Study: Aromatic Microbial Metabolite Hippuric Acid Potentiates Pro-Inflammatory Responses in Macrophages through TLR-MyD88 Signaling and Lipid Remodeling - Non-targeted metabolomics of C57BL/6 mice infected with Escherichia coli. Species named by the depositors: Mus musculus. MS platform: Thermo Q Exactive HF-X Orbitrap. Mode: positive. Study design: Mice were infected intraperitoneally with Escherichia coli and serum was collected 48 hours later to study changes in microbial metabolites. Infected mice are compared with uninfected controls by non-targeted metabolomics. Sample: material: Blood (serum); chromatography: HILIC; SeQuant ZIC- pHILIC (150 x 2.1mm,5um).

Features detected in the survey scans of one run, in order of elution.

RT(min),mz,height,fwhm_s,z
0.08,149.0203,1.1e5,24,-
0.12,105.0702,2.0e5,14,-
0.13,104.0722,4.3e5,6,-
0.15,100.0396,1.1e5,66,-
0.17,124.0973,3.4e6,14,-
0.21,86.0967,1.1e5,40,-
0.25,61.0400,2.2e6,11,-
0.36,135.1045,2.1e5,16,-
0.40,172.1337,2.0e6,47,-
0.46,141.1139,5.2e6,8,-
0.48,118.0866,3.4e6,26,-
0.51,124.0973,3.7e6,13,-
0.53,135.1049,1.2e5,7,-
0.55,221.1542,1.1e5,23,-
0.61,212.0908,2.9e5,7,-
0.65,141.1278,1.1e5,34,-
0.65,76.0759,1.1e5,40,-
0.66,73.0650,1.6e6,34,-
0.66,104.1073,1.6e6,18,1
0.70,212.0900,3.6e5,28,-
0.72,124.0972,3.3e6,14,-
0.74,86.0603,1.7e6,34,-
0.76,141.1139,5.3e6,26,-
0.76,118.0866,3.3e6,15,-
0.76,150.1282,1.1e5,52,-
0.76,611.1859,1.1e5,63,-
0.78,146.0816,1.1e5,43,-
0.80,124.0972,3.3e6,9,-
0.80,61.0400,2.3e6,17,-
0.80,150.0635,1.1e5,68,-
0.84,187.0970,1.1e5,45,-
0.85,135.1049,1.2e5,12,-
0.89,105.0702,1.8e5,32,-
0.91,80.0497,1.3e6,27,-
0.91,192.1236,1.1e5,65,-
0.93,61.0400,2.1e6,8,-
0.95,104.1073,1.8e6,52,-
0.97,135.0989,1.3e5,50,-
0.97,137.0462,1.2e5,41,-
1.01,141.1139,5.1e6,5,-
1.01,110.0717,1.1e5,17,-
1.02,144.0813,1.0e5,26,-
1.06,240.1712,1.1e5,18,-
1.10,122.0816,1.8e6,55,-
1.12,86.0967,1.1e5,16,-
1.12,219.1961,1.1e5,26,-
1.18,114.0945,1.8e5,12,-
1.21,491.7968,2.6e5,7,2
1.21,212.1035,1.6e5,19,-
1.23,212.0895,3.7e5,84,-
1.23,475.2981,1.7e5,5,-
1.23,420.7651,1.7e5,5,-
1.25,434.7809,7.7e5,8,2
1.25,263.0086,5.0e5,8,-
1.25,384.5824,3.9e5,8,3
1.25,328.2001,3.4e5,7,3
1.25,212.0910,3.3e5,19,-
1.25,422.5930,1.8e5,5,3
1.25,278.1751,1.4e5,6,-
1.25,412.3063,1.1e5,6,-
1.27,515.2909,1.4e6,8,1
1.27,350.2074,1.2e6,8,2
1.27,290.1897,8.6e5,8,3
1.27,279.1757,4.5e5,8,2
1.27,532.3175,3.2e5,7,-
1.27,332.6866,1.3e5,5,-
1.29,449.1497,3.1e5,9,-
1.29,343.1996,2.7e5,7,-
1.29,466.1765,2.7e5,7,-
1.29,255.2326,1.6e5,15,-
1.29,97.1015,1.3e5,34,-
1.31,293.1915,2.9e6,7,2
1.31,299.2586,1.1e6,8,1
1.31,281.2481,4.7e5,18,-
1.31,295.2274,3.2e5,27,-
1.31,263.2375,2.4e5,15,-
1.31,253.2531,2.3e5,5,-
1.31,585.3756,1.9e5,5,-
1.33,416.2287,1.0e6,10,1
1.33,271.2273,7.6e5,6,-
1.33,316.2851,4.7e5,7,-
1.33,253.2168,3.9e5,23,-
1.33,288.2538,3.0e5,6,-
1.33,235.2061,2.2e5,7,-
1.33,225.1855,1.7e5,10,-
1.33,110.1049,1.6e5,12,-
1.35,275.1691,8.0e5,6,-
1.35,267.1960,2.5e5,16,-
1.36,427.2652,1.5e6,7,3
1.36,391.4954,5.9e5,5,-
1.36,483.6477,5.7e5,7,3
1.36,263.9358,4.7e5,7,-
1.36,445.6369,4.3e5,9,-
1.36,272.1862,3.8e5,20,-
1.36,391.7462,3.8e5,10,-
1.36,715.5024,3.3e5,6,-
1.36,521.6582,3.3e5,8,-
1.38,529.2558,3.7e6,7,1
1.38,332.8723,3.6e6,7,3
1.38,498.8048,3.4e6,7,2
1.38,79.3849,2.8e6,6,-
1.38,389.2546,2.7e6,8,3
1.38,680.4816,2.5e6,7,1
1.38,585.3185,2.5e6,7,1
1.38,79.4956,2.1e6,7,-
1.38,730.4652,1.9e6,7,1
1.38,292.1928,1.7e6,7,-
1.38,686.5581,1.6e6,7,1
1.38,554.1772,1.5e6,7,1
1.38,178.6155,1.4e6,7,-
1.38,628.1962,1.4e6,7,1
1.38,363.1921,1.4e6,6,-
1.38,480.1582,1.3e6,7,1
1.38,79.4964,1.3e6,7,-
1.38,178.6180,1.2e6,7,-
1.38,654.3334,1.1e6,7,1
1.38,463.1317,1.1e6,7,-
1.38,445.1209,1.1e6,9,1
1.38,259.1698,1.1e6,11,-
1.38,320.7008,9.4e5,7,-
1.38,700.5739,8.1e5,7,-
1.38,583.3782,7.9e5,7,2
1.38,702.2148,7.9e5,7,1
1.38,658.5267,7.7e5,7,1
1.38,362.9875,7.6e5,7,-
1.38,255.1597,7.5e5,29,-
1.38,292.4437,7.3e5,8,-
1.38,219.1749,7.1e5,17,-
1.38,672.5427,7.0e5,6,-
1.38,178.8663,6.7e5,7,-
1.38,463.8020,6.4e5,7,2
1.38,511.4004,5.8e5,8,-
1.38,429.0895,5.6e5,9,-
1.38,141.0663,5.5e5,10,-
1.38,526.3624,5.5e5,8,-
1.38,719.4259,5.4e5,7,-
1.38,363.2382,5.3e5,8,-
1.38,178.8688,5.2e5,7,-
1.38,429.2368,5.2e5,7,2
1.38,379.2285,4.6e5,7,-
1.38,320.9517,4.6e5,7,-
1.38,52.5760,4.5e5,4,-
1.38,399.3112,4.4e5,10,-
1.38,539.4318,4.0e5,6,-
1.38,640.3943,3.8e5,9,-
1.38,712.4546,3.7e5,7,-
1.38,647.4602,3.5e5,16,-
1.38,223.4883,3.2e5,7,-
1.38,52.5764,3.0e5,4,-
1.38,513.8106,3.0e5,6,-
1.38,83.0858,2.8e5,47,-
1.38,380.8863,2.5e5,6,-
1.40,159.0769,5.5e6,18,1
1.40,355.0706,2.5e6,7,1
1.40,107.0495,2.2e6,10,-
1.40,389.1125,2.1e6,9,1
1.40,351.2440,2.1e6,6,3
1.40,425.7756,2.1e6,7,2
1.40,391.2850,2.0e6,16,1
1.40,485.2908,1.7e6,9,1
1.40,190.0719,1.4e6,7,-
1.40,372.2207,1.4e6,7,2
1.40,263.6850,1.3e6,4,-
1.40,406.1392,8.5e5,7,-
1.40,309.5370,8.2e5,6,3
1.40,637.3069,8.0e5,8,-
1.40,149.0453,7.3e5,9,-
1.40,281.0516,7.3e5,18,-
1.40,362.2985,6.0e5,7,2
1.40,427.2528,5.5e5,8,-
1.40,334.4795,5.2e5,9,-
1.40,301.0978,4.9e5,6,-
1.40,342.8759,4.8e5,6,-
1.40,455.1823,4.7e5,6,-
1.40,334.7304,4.2e5,7,-
1.40,250.1550,4.0e5,7,-
1.40,167.0559,3.8e5,9,-
1.40,371.3163,3.7e5,24,-
1.40,311.2952,3.6e5,9,-
1.40,338.2849,3.4e5,19,-
1.40,301.0591,3.4e5,7,-
1.40,404.2646,3.3e5,10,-
1.42,384.7728,5.0e6,8,2
1.42,256.8511,4.9e6,8,3
1.42,79.3841,3.6e6,6,-
1.42,299.0624,2.0e6,14,-
1.42,502.3175,1.9e6,8,1
1.42,599.3914,1.9e6,7,1
1.42,322.2125,1.8e6,8,2
1.42,228.1964,1.7e6,28,-
1.42,225.0435,1.4e6,14,-
1.42,322.0784,1.2e6,12,-
1.42,430.2446,1.2e6,8,1
1.42,298.0825,1.1e6,10,-
1.42,251.0474,9.5e5,23,-
1.42,714.4844,9.5e5,11,-
1.42,369.1258,9.4e5,20,-
1.42,193.1391,8.6e5,20,-
1.42,399.2514,7.6e5,21,-
1.42,151.1486,6.9e5,9,-
1.42,135.1172,5.9e5,35,-
1.42,199.0372,5.8e5,18,-
1.42,248.0595,5.5e5,17,-
1.42,264.0907,4.9e5,15,-
1.42,269.2481,4.2e5,12,-
1.42,137.1329,4.1e5,35,-
1.42,414.3223,3.8e5,15,-
1.42,567.3653,3.6e5,10,-
1.42,458.3486,3.4e5,12,-
1.42,232.1913,3.1e5,5,-
1.42,208.1702,3.1e5,5,-
1.42,313.2745,2.6e5,19,-
1.42,255.1960,2.1e5,8,-
1.44,454.2921,4.4e6,19,1
1.44,325.1401,4.2e6,19,1
1.44,284.2954,3.2e6,23,-
1.44,451.3192,2.6e6,19,1
1.44,332.1202,2.3e6,10,1
1.44,224.0638,1.9e6,15,-
1.44,226.1807,1.9e6,23,-
1.44,381.2028,1.7e6,16,1
1.44,314.1474,1.6e6,34,-
1.44,209.1542,1.1e6,23,-
1.44,315.2047,6.9e5,12,-
1.44,310.3110,6.7e5,20,-
1.44,355.2850,6.6e5,16,-
1.44,341.3057,6.5e5,20,-
1.44,460.2552,5.5e5,12,-
1.44,370.2960,5.5e5,15,-
1.44,359.3163,4.3e5,18,-
1.44,163.1486,4.1e5,20,-
1.44,431.0690,3.9e5,8,-
1.44,310.2383,3.5e5,16,-
1.44,309.2066,3.4e5,23,-
1.44,315.0937,3.3e5,5,-
1.44,381.2985,3.0e5,25,-
1.44,283.2638,2.9e5,18,-
1.44,315.2537,2.8e5,6,-
1.44,239.2012,2.2e5,17,-
1.46,374.5794,6.8e5,15,3
1.46,357.0499,6.3e5,14,-
1.46,121.0652,6.0e5,24,-
1.46,326.2697,4.8e5,18,-
1.46,390.3221,3.5e5,7,-
1.46,143.0946,3.1e5,17,-
1.46,357.3006,2.5e5,8,-
1.46,355.3689,2.5e5,14,-
1.46,250.1916,2.3e5,11,-
1.46,175.1487,2.1e5,20,-
1.48,404.2076,9.8e5,23,1
1.48,237.1855,4.5e5,25,-
1.48,311.1859,3.0e5,24,-
1.48,387.1934,2.9e5,17,-
1.48,295.1911,2.9e5,17,-
1.48,251.2011,2.7e5,36,-
1.48,332.1499,2.7e5,19,-
1.48,228.2328,2.7e5,24,-
1.48,321.3158,2.6e5,19,-
1.48,269.2119,2.6e5,11,-
1.48,279.2324,2.5e5,34,-
1.48,281.1755,2.2e5,14,-
1.50,387.1809,1.5e6,21,1
1.50,280.1863,1.4e6,18,3
1.50,485.3595,1.0e6,23,1
1.50,227.2011,5.3e5,19,-
1.50,253.1804,5.1e5,33,-
1.50,223.1698,4.2e5,21,-
1.50,269.1753,4.0e5,24,-
1.50,251.1648,3.6e5,25,-
1.50,288.1811,3.6e5,21,-
1.50,336.3267,3.6e5,21,-
1.50,167.1435,3.2e5,27,-
1.50,221.1543,3.1e5,34,-
1.50,327.0787,3.1e5,38,-
1.50,376.2339,2.2e5,11,-
1.52,193.1593,3.5e5,37,-
1.52,227.1648,3.5e5,37,-
1.52,267.1233,3.3e5,23,-
1.52,207.1386,2.9e5,27,-
1.53,317.2159,8.8e5,21,-
1.53,246.1706,7.2e5,21,-
1.53,239.1647,5.5e5,23,-
1.53,147.1173,3.5e5,27,-
1.53,336.5685,2.8e5,17,-
1.53,175.1123,2.7e5,27,-
1.53,225.1855,2.5e5,21,-
1.53,165.1643,2.0e5,9,-
1.55,123.1172,1.7e6,32,-
1.55,125.0965,1.1e6,35,-
1.55,244.1913,1.1e6,17,-
1.55,163.1122,4.7e5,34,-
1.55,149.0966,4.5e5,38,-
1.55,320.2074,3.5e5,18,-
1.55,205.1229,3.5e5,32,-
1.55,221.1178,3.4e5,26,-
1.55,484.2317,3.3e5,16,-
1.55,177.0916,3.2e5,39,-
1.55,265.1804,2.4e5,33,-
1.57,95.0495,5.4e5,33,-
1.57,198.1858,4.7e5,36,-
1.57,269.1390,3.2e5,20,-
1.57,392.2288,2.9e5,18,-
1.57,181.1592,2.8e5,27,-
1.57,207.1749,2.8e5,43,-
1.57,208.1702,2.6e5,12,-
1.57,161.1330,2.6e5,32,-
1.57,378.2131,2.2e5,11,-
1.57,260.1863,2.0e5,14,-
1.57,229.1998,1.8e5,8,-
1.59,133.1016,7.1e5,29,-
1.59,183.1386,4.6e5,28,-
1.61,118.0655,7.5e5,39,-
1.61,81.0702,7.1e5,37,-
1.61,285.2987,5.3e5,24,-
1.61,92.0579,4.0e5,33,-
1.61,251.1859,3.3e5,42,-
1.61,179.1436,3.0e5,36,-
1.61,327.2537,2.2e5,7,-
1.63,211.1335,7.7e5,32,-
1.63,197.1542,4.4e5,32,-
1.63,235.1699,4.0e5,28,-
1.63,207.1022,3.2e5,25,-
1.63,191.1072,2.5e5,32,-
1.65,419.7756,1.3e6,20,2
1.65,167.1072,1.1e6,35,-
1.65,195.1385,9.1e5,26,-
1.65,244.1869,6.9e5,11,-
1.65,244.1550,4.5e5,33,-
1.65,191.1436,4.0e5,27,-
1.65,223.1334,3.7e5,28,-
1.65,267.1597,3.5e5,26,-
1.65,200.2015,2.8e5,27,-
1.65,348.2024,2.6e5,21,-
1.65,277.1805,2.0e5,23,-
1.65,255.1961,1.9e5,9,-
1.67,109.1016,2.8e6,44,-
1.67,99.0808,8.7e5,26,-
1.67,105.0702,8.6e5,30,-
1.67,93.0702,7.2e5,35,-
1.67,239.1285,6.5e5,36,-
1.67,318.1918,5.8e5,24,-
1.67,253.1440,5.4e5,20,-
1.67,135.0809,4.7e5,32,-
1.67,209.1178,4.6e5,30,-
1.67,188.1651,4.0e5,23,-
1.67,304.1761,4.0e5,30,-
1.67,283.1183,3.9e5,20,-
1.67,271.1546,3.7e5,25,-
1.67,276.1812,3.6e5,20,-
1.67,173.1330,3.2e5,23,-
1.67,159.1173,2.6e5,28,-
1.67,192.1155,2.6e5,16,-
1.67,268.1913,2.5e5,24,-
1.67,282.2798,2.3e5,19,-
1.67,415.2124,2.0e5,14,-
1.68,95.0859,2.2e6,35,-
1.68,141.0914,1.7e6,33,-
1.68,153.0915,1.4e6,33,-
1.68,80.0497,1.4e6,178,-
1.68,181.1228,1.2e6,29,-
1.68,139.1122,1.1e6,32,-
1.68,195.1022,6.1e5,26,-
1.68,265.1966,6.1e5,21,-
1.68,193.1230,5.8e5,24,-
1.68,271.1784,5.3e5,21,-
1.68,241.1439,5.1e5,28,-
1.68,237.1491,4.8e5,26,-
1.68,225.1491,4.7e5,25,-
1.68,306.1917,4.7e5,24,-
1.68,181.0864,4.6e5,35,-
1.68,322.1867,3.9e5,24,-
1.68,232.1550,3.8e5,25,-
1.68,171.1258,3.8e5,16,-
1.68,360.2387,3.2e5,23,-
1.68,283.1546,3.0e5,26,-
1.68,272.1498,2.8e5,7,-
1.68,255.1234,2.7e5,23,-
1.68,85.0287,2.7e5,28,-
1.68,380.2287,2.6e5,19,-
1.68,285.1702,2.6e5,24,-
1.68,219.1386,2.4e5,26,-
1.68,229.1077,2.2e5,25,-
1.70,111.0808,2.6e6,32,-
1.70,121.1016,1.7e6,30,-
1.70,113.0601,1.5e6,32,-
1.70,107.0859,1.2e6,38,-
1.70,137.0965,1.2e6,32,-
1.70,179.1072,9.1e5,29,-
1.70,119.0859,9.0e5,32,-
1.70,151.1122,8.9e5,34,-
1.70,197.1178,8.0e5,30,-
1.70,229.1441,7.8e5,33,-
1.70,169.1228,7.6e5,41,-
1.70,85.0651,5.6e5,37,-
1.70,225.1127,5.4e5,20,-
1.70,274.1655,5.2e5,19,-
1.70,215.1284,4.6e5,28,-
1.70,213.1491,4.4e5,26,-
1.70,170.0898,4.3e5,15,-
1.70,177.1279,4.1e5,32,-
